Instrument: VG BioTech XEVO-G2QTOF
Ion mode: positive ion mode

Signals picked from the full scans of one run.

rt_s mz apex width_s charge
24 186.957 1.1e3 8 -
44 498.909 1.2e3 1 -
44 94.046 1.3e3 5 -
44 612.899 1.2e3 1 -
45 87.995 1.5e3 4 -
45 524.911 1.8e3 1 -
45 88.991 1.7e3 4 -
45 584.891 1.8e3 1 -
45 451.906 1.2e3 4 -
45 314.955 1.2e3 4 -
45 526.902 2.2e3 2 -
45 386.927 1.7e3 4 1
45 268.949 7.5e3 4 -
45 73.532 2.0e3 3 -
45 116.986 1.8e3 4 -
45 496.911 1.6e3 3 -
45 354.935 1.6e3 4 -
45 115.990 1.5e3 3 -
45 243.004 1.1e3 4 -
45 639.888 7.6e3 4 -
45 105.004 4.1e3 5 -
45 612.891 2.2e3 4 -
45 220.984 1.8e3 3 -
45 82.538 1.6e3 4 -
45 185.963 1.3e3 4 -
45 527.904 1.2e3 2 -
45 755.865 1.1e3 2 -
46 66.020 1.1e3 4 -
46 151.036 2.2e4 5 -
46 114.988 1.1e4 4 -
46 382.930 1.0e4 4 -
46 132.999 9.7e3 5 1
46 384.929 6.7e3 4 1
46 525.907 1.9e3 4 -
46 611.893 1.7e3 3 -
46 868.841 1.3e3 3 1
46 413.925 1.2e3 3 -
46 644.884 1.1e3 3 -
46 244.000 1.1e3 4 -
46 223.990 4.5e4 4 -
46 202.972 1.8e4 4 1
46 86.994 8.1e3 4 -
46 383.931 5.6e3 4 -
46 270.948 4.0e3 4 -
46 153.034 3.7e3 5 -
46 269.951 3.3e3 4 -
46 68.983 2.2e3 4 -
46 584.896 2.1e3 4 1
46 297.945 1.1e3 3 -
46 698.875 1.1e3 3 -
46 240.955 1.1e3 2 -
46 111.011 1.8e4 4 -
46 224.992 1.4e4 4 -
46 640.886 1.1e4 4 1
46 184.962 8.1e3 4 -
46 524.905 2.1e3 4 -
46 296.944 2.0e3 4 -
46 498.911 1.8e3 3 -
46 582.897 1.8e3 3 -
46 497.914 1.4e3 3 -
46 265.017 1.3e3 4 -
46 110.009 1.0e5 4 -
46 128.020 3.4e4 5 -
46 201.975 1.6e4 4 -
46 225.989 1.5e4 4 1
46 638.886 8.7e3 4 -
46 129.021 6.6e3 5 -
46 218.985 4.8e3 4 -
46 583.897 1.7e3 4 -
46 219.986 1.5e3 4 -
46 754.863 1.1e3 3 -
46 271.947 1.1e3 2 -
46 112.007 1.7e4 4 1
46 643.885 2.0e3 3 -
46 298.944 1.2e3 3 -
46 200.974 5.5e4 4 -
46 182.963 2.5e4 4 -
46 412.923 2.4e3 4 -
46 526.906 2.3e3 3 -
46 610.892 2.1e3 3 -
46 643.879 2.0e3 1 -
46 286.960 1.8e3 5 -
46 613.890 1.6e3 3 1
46 183.965 7.7e3 4 -
46 130.018 5.7e3 5 -
46 227.987 1.4e3 3 -
46 611.886 1.2e3 1 -
46 642.885 4.7e3 4 -
46 152.038 4.4e3 5 -
46 410.925 3.9e3 4 -
46 242.001 3.1e3 4 -
46 73.533 2.0e3 2 -
46 450.905 1.7e3 4 -
47 82.015 1.7e3 4 -
47 156.015 3.9e3 4 -
47 611.893 1.3e3 1 -
48 350.886 4.3e3 1 1
48 146.166 1.1e3 1 -
48 434.847 1.9e3 1 1
48 519.803 1.2e3 1 -
48 518.810 4.7e3 1 1
48 324.863 1.6e3 1 -
48 320.867 3.5e4 1 1
48 236.906 8.2e3 1 1
48 602.773 1.7e3 1 1
48 488.791 5.9e3 1 1
48 406.829 2.4e3 1 -
49 404.829 5.0e3 1 -
49 324.867 1.7e3 0 -
49 656.718 1.8e3 1 -
49 742.680 1.2e3 0 -
49 572.754 1.7e3 1 -
49 740.670 1.3e3 1 1
49 574.749 1.3e3 1 -
49 740.680 1.4e3 1 -
49 658.711 1.3e3 1 -
49 794.622 1.5e3 2 -
49 710.664 1.5e3 1 -
49 796.624 1.2e3 2 -
49 462.773 1.1e3 2 -
49 124.923 4.7e3 2 -
49 462.767 1.3e3 2 -
49 207.891 1.1e3 2 -
49 542.733 1.7e4 2 1
49 458.771 1.6e4 2 1
49 626.695 2.7e3 2 1
49 374.810 2.4e3 2 -
49 546.731 1.8e3 1 -
49 1132.462 1.2e3 1 1
49 1046.499 1.1e3 1 1
50 290.848 5.1e4 2 1
50 208.885 1.0e4 2 -
50 294.846 1.9e3 2 -
50 878.576 1.5e3 1 1
50 964.534 1.3e3 1 1
50 122.925 3.0e4 2 1
50 206.887 4.5e4 2 -
50 712.654 1.4e3 2 -
50 210.882 1.1e3 1 -
50 534.703 4.2e3 1 -
50 450.741 2.9e3 1 -
50 532.704 5.4e3 1 -
50 448.742 3.9e3 1 -
50 284.816 1.2e3 1 -
50 282.817 5.3e3 1 -
50 536.700 1.3e3 1 -
51 280.820 8.6e3 1 -
51 522.677 2.0e3 1 -
51 196.858 1.4e3 1 -
51 331.874 1.1e3 1 -
51 524.673 2.5e3 1 -
51 526.674 1.4e3 1 -
51 112.897 7.1e3 2 -
51 114.894 3.0e3 2 -
51 270.791 1.8e3 1 -
51 272.789 1.4e3 1 -
51 514.647 1.3e3 1 -
51 512.649 1.1e3 1 -
51 181.963 4.4e3 1 -
51 222.989 1.3e4 1 1
51 247.914 1.8e3 2 -
51 219.028 8.0e3 1 1
51 321.846 1.4e3 1 -
51 296.066 1.4e3 1 -
51 337.861 1.1e3 1 -
51 262.759 1.1e3 0 -
51 104.108 9.1e3 2 1
51 167.023 1.2e3 1 -
51 336.695 1.2e3 0 -
51 185.033 6.8e3 1 -
51 335.862 1.8e3 1 -
51 209.958 1.6e3 2 -
52 212.847 2.5e3 2 -
52 335.865 1.4e3 1 -
52 261.929 3.9e3 1 -
52 223.974 3.5e3 1 -
52 381.080 2.8e3 3 -
52 134.046 1.6e3 2 1
52 174.894 1.1e3 3 -
52 104.072 1.6e3 2 -
52 147.077 6.1e3 2 -
52 186.017 1.3e3 2 -
52 130.051 2.2e4 3 1
53 84.046 2.0e3 3 -
53 148.061 2.0e4 2 1
53 102.056 2.2e3 3 -
53 258.112 1.9e3 2 -
53 249.039 2.5e3 3 -
53 159.077 1.4e3 2 -
54 118.087 1.2e3 2 1
55 138.056 1.0e4 2 -
55 202.953 3.7e3 2 -
56 116.072 2.3e3 2 -
56 490.178 2.2e3 2 1
56 263.018 3.2e3 7 -
56 157.051 1.3e3 3 -
56 384.084 1.1e3 1 -
56 109.029 1.1e3 3 -
56 381.081 6.3e4 4 1
56 246.062 1.2e3 2 -
